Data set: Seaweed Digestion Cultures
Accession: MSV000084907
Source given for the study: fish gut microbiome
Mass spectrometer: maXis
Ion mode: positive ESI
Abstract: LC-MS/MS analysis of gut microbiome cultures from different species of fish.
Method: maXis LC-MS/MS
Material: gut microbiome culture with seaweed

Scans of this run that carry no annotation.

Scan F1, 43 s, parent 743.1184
105.0704=0.146; 122.0965=0.116; 540.0005=0.034; 622.0289=1.000; 623.0311=0.134

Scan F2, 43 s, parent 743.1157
105.0706=0.182; 122.0963=0.173; 539.9976=0.033; 622.0271=1.000; 623.0336=0.129

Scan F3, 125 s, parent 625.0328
477.9893=0.044; 540.0062=0.118; 558.0175=0.037; 622.0286=1.000; 623.0317=0.199

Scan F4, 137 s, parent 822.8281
99.0450=0.092; 126.0550=0.085; 127.0396=0.409; 129.0540=0.053; 138.0541=0.131; 145.0513=0.074; 159.0640=0.534; 160.0686=0.093; 168.0660=0.102; 173.0822=0.040; 177.0771=0.159; 186.0778=0.107; 191.0915=0.494; 204.0879=1.000; 205.0895=0.098; 222.0979=0.315; 223.1018=0.090; 366.1378=0.138; 367.1353=0.049; 384.1505=0.249; 528.1933=0.091; 546.1999=0.049; 547.2064=0.059; 644.0104=0.054

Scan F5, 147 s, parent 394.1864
114.1027=0.435; 131.1293=0.154; 149.9945=0.159; 156.1141=0.096; 168.0061=0.429; 170.0014=0.070; 180.0060=0.099; 182.0085=0.097; 218.0584=0.078; 227.1891=0.110; 236.0682=0.874; 237.0742=0.080; 238.0660=0.271; 244.2140=1.000; 245.2168=0.201; 294.8741=0.055; 300.2029=0.084; 394.1852=0.718

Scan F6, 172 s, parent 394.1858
86.0977=0.072; 97.0763=0.045; 114.1029=0.313; 121.9997=0.061; 131.1301=0.047; 149.9957=0.047; 151.9935=0.031; 156.1135=0.162; 162.0689=0.043; 168.0057=0.172; 170.0040=0.047; 180.0061=0.039; 185.1659=0.039; 190.0624=0.106; 192.0601=0.047; 202.1917=0.051; 227.1874=0.106; 236.0689=0.457; 237.0724=0.040; 238.0653=0.094; 244.2135=1.000; 245.2154=0.129; 320.1858=0.047; 348.1780=0.034; 394.1899=0.375

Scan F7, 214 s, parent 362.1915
89.0593=0.345; 362.1937=1.000

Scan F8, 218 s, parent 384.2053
89.0605=0.118; 123.0425=0.117; 157.0696=0.123; 237.1140=0.114; 384.2049=1.000

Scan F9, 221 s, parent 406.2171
89.0593=0.230; 133.0889=0.124; 177.1115=0.204; 259.0829=0.093; 406.2164=1.000

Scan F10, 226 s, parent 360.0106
224.1562=0.041; 228.1394=0.110; 237.1429=0.159; 246.1477=0.088; 252.1480=0.030; 266.1676=0.039; 279.1797=0.034; 295.7025=0.049; 308.1970=0.040; 308.7029=0.050; 318.7110=0.043; 323.2120=0.139; 332.2165=0.254; 332.7193=0.141; 333.2148=0.043; 341.2233=0.499; 341.7249=0.213; 342.2271=0.048; 350.2281=1.000; 350.7307=0.359; 351.2314=0.122; 352.7228=0.039

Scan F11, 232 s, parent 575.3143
89.0612=0.051; 219.0385=0.017; 321.1240=0.022; 393.2096=0.025; 437.2333=0.016; 449.2321=0.019; 481.2610=0.045; 525.2948=0.045; 537.2811=0.018; 569.3164=0.029; 572.3066=0.071; 572.8074=0.025; 575.3153=1.000

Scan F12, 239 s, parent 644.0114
641.3550=1.000; 641.8571=0.866; 642.3555=0.310; 644.0134=0.117

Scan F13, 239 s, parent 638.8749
133.0872=1.000; 164.9207=0.373; 177.1125=0.846; 437.2339=0.541; 481.2683=0.562; 482.2652=0.352; 493.2565=0.790; 525.2947=0.597; 569.3127=0.665; 602.0307=0.408; 613.3380=0.343

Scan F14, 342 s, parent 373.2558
268.2677=0.127; 270.4698=0.077; 373.2557=1.000

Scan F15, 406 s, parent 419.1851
80.9492=0.038; 139.0075=0.049; 146.9836=0.063; 285.1070=0.065; 321.1449=0.070; 419.1838=1.000

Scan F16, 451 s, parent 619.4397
269.9401=0.043; 287.9491=0.048; 289.9448=0.057; 290.9280=0.053; 291.9380=0.036; 309.9532=0.032; 329.9606=0.039; 331.9554=0.078; 333.9522=0.047; 349.9660=0.037; 351.9591=0.091; 352.9442=0.036; 353.9584=0.045; 391.9703=0.033; 393.9699=0.223; 413.9767=0.143; 415.9711=0.159; 455.9903=0.135; 457.9828=0.088; 475.9962=0.183; 477.9894=0.353; 478.9910=0.047; 494.0003=0.031; 540.0062=1.000; 541.0101=0.068; 558.0164=0.376; 602.0167=0.035; 619.4359=0.260

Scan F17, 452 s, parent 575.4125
123.0432=0.063; 161.0195=0.032; 575.4144=1.000

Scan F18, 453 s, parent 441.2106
83.0628=0.528; 116.9888=0.387; 123.0427=0.642; 123.0827=0.472; 132.9900=0.396; 140.0674=0.368; 179.0705=1.000; 181.0810=0.401; 209.0778=0.608

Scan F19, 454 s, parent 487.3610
80.9471=0.008; 158.9680=0.007; 197.0885=0.007; 209.0789=0.010; 263.0476=0.062; 305.1500=0.010; 319.1108=0.065; 320.1118=0.019; 375.1720=0.118; 376.1762=0.010; 431.2334=0.011; 432.2374=0.007; 487.3597=1.000

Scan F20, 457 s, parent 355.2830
77.0062=0.108; 85.0473=0.100; 90.9784=0.059; 99.0607=0.135; 117.0736=0.071; 123.0428=0.144; 237.1090=0.070; 303.1804=0.055; 353.1577=0.068; 355.2821=1.000

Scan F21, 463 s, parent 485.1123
80.9490=0.043; 90.9754=0.034; 99.0465=0.036; 121.0624=0.045; 123.0424=0.092; 123.0815=0.035; 137.0595=0.038; 179.0695=0.042; 209.0780=0.059; 223.0961=0.081; 237.1077=0.036; 283.1113=0.043; 295.1483=0.063; 483.2884=0.036; 485.1116=1.000

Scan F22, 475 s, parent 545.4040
123.0428=0.049; 209.0775=0.035; 237.1100=0.028; 283.1194=0.040; 545.4034=1.000

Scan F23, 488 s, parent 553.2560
123.0399=0.044; 123.0832=0.022; 138.0643=0.021; 153.0598=0.024; 161.0913=0.020; 175.0361=0.028; 179.0660=0.020; 181.0829=0.038; 193.0847=0.044; 197.0790=0.022; 209.0779=0.033; 237.1081=0.046; 253.1068=0.027; 465.2454=0.022; 550.6296=0.204; 551.6310=0.060; 553.2573=1.000

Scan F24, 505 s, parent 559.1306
99.0452=0.010; 123.0431=0.017; 128.9529=0.012; 132.9871=0.009; 137.0569=0.012; 158.9626=0.017; 179.0726=0.010; 179.1062=0.010; 181.0800=0.014; 191.0721=0.011; 197.0796=0.018; 216.9239=0.016; 221.1211=0.011; 225.0629=0.013; 226.9520=0.015; 237.1093=0.020; 251.0910=0.010; 253.1059=0.010; 266.9944=0.009; 301.0682=0.010; 357.0649=0.017; 358.0672=0.010; 412.2034=0.010; 557.3015=0.011; 557.4230=0.011; 559.1318=1.000

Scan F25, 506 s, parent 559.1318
121.0616=0.025; 123.0453=0.046; 158.9632=0.029; 162.9981=0.033; 195.0986=0.018; 197.0814=0.026; 197.1132=0.020; 209.0786=0.034; 216.9210=0.024; 501.3933=0.020; 557.4188=0.021; 559.1312=1.000

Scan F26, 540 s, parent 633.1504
83.0602=0.006; 90.9774=0.008; 123.0409=0.007; 137.0569=0.016; 139.0732=0.007; 158.9644=0.015; 164.0833=0.007; 177.0897=0.006; 179.0659=0.008; 181.0828=0.009; 193.0854=0.008; 197.0811=0.007; 209.0811=0.014; 211.0930=0.008; 219.1397=0.007; 223.0666=0.008; 224.0656=0.014; 225.0601=0.007; 235.1303=0.006; 237.1130=0.006; 245.1161=0.006; 263.1617=0.007; 295.1527=0.011; 301.0582=0.012; 327.1358=0.007; 335.1844=0.005; 355.0694=0.009; 356.0709=0.009; 357.0674=0.025; 357.1643=0.005; 358.0721=0.006; 431.0864=0.006; 630.4800=0.006; 631.3295=0.006; 631.4808=0.009; 633.1490=1.000

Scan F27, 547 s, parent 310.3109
88.0785=0.504; 102.0922=1.000; 109.1045=0.354; 111.0809=0.405; 114.0903=0.479; 123.1171=0.504; 149.1337=0.379; 169.0441=0.341; 179.0663=0.970; 181.0878=0.401; 184.8901=0.918; 193.0842=0.483; 237.1106=0.776; 251.1237=0.629; 253.1420=0.668

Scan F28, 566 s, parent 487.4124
90.9755=0.077; 97.0661=0.029; 123.0409=0.143; 125.0208=0.032; 137.0580=0.030; 158.9660=0.136; 160.0419=0.033; 184.8877=0.084; 195.1013=0.057; 197.0792=0.090; 200.9541=0.035; 209.0803=0.130; 211.0943=0.049; 216.9232=0.045; 223.0933=0.056; 226.9504=0.054; 237.1088=0.045; 484.4703=0.039; 485.3952=0.149; 487.4106=1.000

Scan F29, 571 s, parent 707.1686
90.9781=0.011; 123.0432=0.052; 128.9570=0.014; 137.0580=0.026; 162.9958=0.012; 165.0554=0.016; 174.9505=0.013; 179.0701=0.014; 191.0693=0.014; 193.0840=0.016; 197.0800=0.012; 200.9521=0.027; 207.1009=0.013; 209.0803=0.018; 216.9250=0.028; 221.1144=0.012; 226.9495=0.043; 235.0980=0.015; 237.1093=0.012; 251.1263=0.012; 271.1163=0.015; 327.1384=0.016; 349.2017=0.012; 353.1615=0.019; 356.0682=0.011; 357.0673=0.016; 368.8838=0.014; 369.1483=0.011; 385.1908=0.017; 437.1916=0.017; 691.6027=0.021; 705.3739=0.013; 705.4724=0.013; 705.5213=0.017; 705.5720=0.011; 707.1677=1.000

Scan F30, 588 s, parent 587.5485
123.0423=0.036; 137.0564=0.019; 153.0522=0.014; 158.9630=0.016; 162.9969=0.013; 175.0328=0.014; 181.0835=0.035; 184.8961=0.010; 190.9242=0.019; 197.0779=0.042; 200.9515=0.034; 207.0965=0.011; 209.0811=0.014; 221.1096=0.011; 226.9533=0.023; 235.1302=0.011; 237.1101=0.016; 251.0918=0.010; 251.1256=0.015; 252.8769=0.010; 253.1013=0.014; 253.1417=0.015; 267.1186=0.011; 279.1561=0.016; 291.1587=0.011; 297.1302=0.010; 323.1476=0.018; 337.1693=0.011; 339.1378=0.011; 353.1580=0.013; 487.4206=0.019; 515.4345=0.011; 584.2717=0.010; 585.4366=0.015; 585.4841=0.114; 587.5492=1.000
